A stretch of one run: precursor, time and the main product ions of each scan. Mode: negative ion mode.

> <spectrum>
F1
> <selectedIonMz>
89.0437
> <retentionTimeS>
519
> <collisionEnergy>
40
59.0137/14.0
60.9928/2.7
71.0136/3.3
73.0116/2.2
89.0436/100.0
END

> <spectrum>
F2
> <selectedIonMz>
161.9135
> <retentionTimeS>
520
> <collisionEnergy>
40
115.9206/100.0
161.9136/16.3
END

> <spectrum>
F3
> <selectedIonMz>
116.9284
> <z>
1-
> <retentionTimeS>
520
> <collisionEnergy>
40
59.0134/13.3
71.0132/6.3
99.9253/8.9
101.9239/100.0
END

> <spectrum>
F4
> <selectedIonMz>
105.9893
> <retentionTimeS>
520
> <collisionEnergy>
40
59.9963/100.0
78.9590/8.4
105.9893/13.7
END

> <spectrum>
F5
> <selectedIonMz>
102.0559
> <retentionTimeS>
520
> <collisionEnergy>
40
51.7637/5.0
73.0294/49.0
102.0560/100.0
END

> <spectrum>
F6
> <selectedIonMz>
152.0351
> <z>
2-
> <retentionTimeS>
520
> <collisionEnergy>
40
74.0244/3.8
78.9590/33.5
88.0403/2.4
92.0217/1.6
96.9692/4.9
121.8457/1.5
122.0373/27.2
137.0194/5.8
152.0347/100.0
233.4361/2.6
END

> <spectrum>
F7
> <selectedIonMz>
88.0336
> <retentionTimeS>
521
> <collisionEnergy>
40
81.0132/100.0
END

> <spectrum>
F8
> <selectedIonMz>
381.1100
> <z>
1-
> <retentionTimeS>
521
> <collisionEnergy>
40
79.9573/11.9
124.0072/100.0
END

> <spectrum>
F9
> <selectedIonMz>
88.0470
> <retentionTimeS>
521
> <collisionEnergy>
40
50.0220/75.3
57.0496/81.1
60.0349/100.0
63.0878/85.4
64.0177/79.7
65.0611/76.7
65.9096/83.5
67.9116/71.4
END

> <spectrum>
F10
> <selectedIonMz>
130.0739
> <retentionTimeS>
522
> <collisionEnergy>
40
88.0403/100.0
END

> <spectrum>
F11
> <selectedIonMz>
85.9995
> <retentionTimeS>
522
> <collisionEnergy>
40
58.0533/2.0
85.9996/100.0
END

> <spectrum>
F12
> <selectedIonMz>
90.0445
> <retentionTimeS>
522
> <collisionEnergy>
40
59.9670/7.1
74.9907/100.0
90.0446/76.6
END

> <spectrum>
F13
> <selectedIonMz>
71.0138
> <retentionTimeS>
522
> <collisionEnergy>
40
53.0031/3.3
71.0138/100.0
END

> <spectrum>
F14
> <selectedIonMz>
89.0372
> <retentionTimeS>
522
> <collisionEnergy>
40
59.0135/100.0
70.8829/28.1
END

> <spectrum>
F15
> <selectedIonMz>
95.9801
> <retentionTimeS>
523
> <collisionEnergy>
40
69.0094/2.0
77.9695/100.0
78.9589/11.2
95.9801/41.0
END

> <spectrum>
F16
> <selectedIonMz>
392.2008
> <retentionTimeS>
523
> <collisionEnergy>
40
56.0739/13.6
88.0403/100.0
130.0615/60.3
225.8559/14.9
274.2743/14.8
304.2879/42.9
END

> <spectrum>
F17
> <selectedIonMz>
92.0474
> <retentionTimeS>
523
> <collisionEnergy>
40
59.9669/4.9
60.9666/7.7
74.9906/22.8
75.9901/79.6
75.9942/13.8
92.0474/100.0
END

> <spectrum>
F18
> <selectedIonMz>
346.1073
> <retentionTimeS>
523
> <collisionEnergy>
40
78.9590/100.0
96.9695/26.6
134.0471/16.4
150.9802/2.6
211.0013/3.6
END

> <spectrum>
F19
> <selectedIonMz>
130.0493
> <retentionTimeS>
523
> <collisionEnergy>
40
88.0403/100.0
END

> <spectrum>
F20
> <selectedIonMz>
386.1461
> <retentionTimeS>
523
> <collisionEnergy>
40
53.4920/12.6
91.4240/12.3
124.0072/100.0
136.1136/13.0
149.6078/12.9
228.4226/18.3
END

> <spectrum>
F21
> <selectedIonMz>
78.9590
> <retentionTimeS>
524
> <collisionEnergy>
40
78.9188/2.0
78.9590/100.0
END

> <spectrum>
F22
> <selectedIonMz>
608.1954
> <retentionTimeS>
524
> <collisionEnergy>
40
78.9589/100.0
86.8914/17.6
96.9697/17.4
346.0573/82.4
END

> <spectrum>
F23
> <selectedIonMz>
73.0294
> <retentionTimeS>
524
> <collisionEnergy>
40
71.0137/1.0
73.0294/100.0
END

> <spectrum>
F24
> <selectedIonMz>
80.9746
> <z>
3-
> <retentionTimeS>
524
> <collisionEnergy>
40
62.9639/6.2
78.9590/100.0
80.9746/97.9
END

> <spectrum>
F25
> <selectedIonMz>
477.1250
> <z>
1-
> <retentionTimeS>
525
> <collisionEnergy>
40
73.9077/15.5
78.9590/100.0
84.1015/13.0
96.9695/42.3
134.0465/20.9
141.0655/13.3
304.2975/16.8
327.9724/15.9
346.0552/87.9
END

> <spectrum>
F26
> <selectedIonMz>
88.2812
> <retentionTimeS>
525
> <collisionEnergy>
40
88.0403/100.0
END

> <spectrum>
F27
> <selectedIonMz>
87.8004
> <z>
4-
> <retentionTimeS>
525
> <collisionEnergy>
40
118.7454/100.0
293.9232/76.6
310.2786/74.9
336.6286/68.4
END

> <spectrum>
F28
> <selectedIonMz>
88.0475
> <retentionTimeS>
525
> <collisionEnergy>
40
83.0373/100.0
END

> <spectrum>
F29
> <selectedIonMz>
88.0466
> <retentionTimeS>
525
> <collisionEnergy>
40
88.0403/100.0
END

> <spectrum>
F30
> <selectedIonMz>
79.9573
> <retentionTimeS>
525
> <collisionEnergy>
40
51.1897/1.4
53.5142/1.3
60.1078/1.6
61.9880/4.1
79.9573/100.0
END

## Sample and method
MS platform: Thermo Q Exactive HF-X Orbitrap
Run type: pooled QC
Method: data-dependent MS/MS, negative mode
Sample: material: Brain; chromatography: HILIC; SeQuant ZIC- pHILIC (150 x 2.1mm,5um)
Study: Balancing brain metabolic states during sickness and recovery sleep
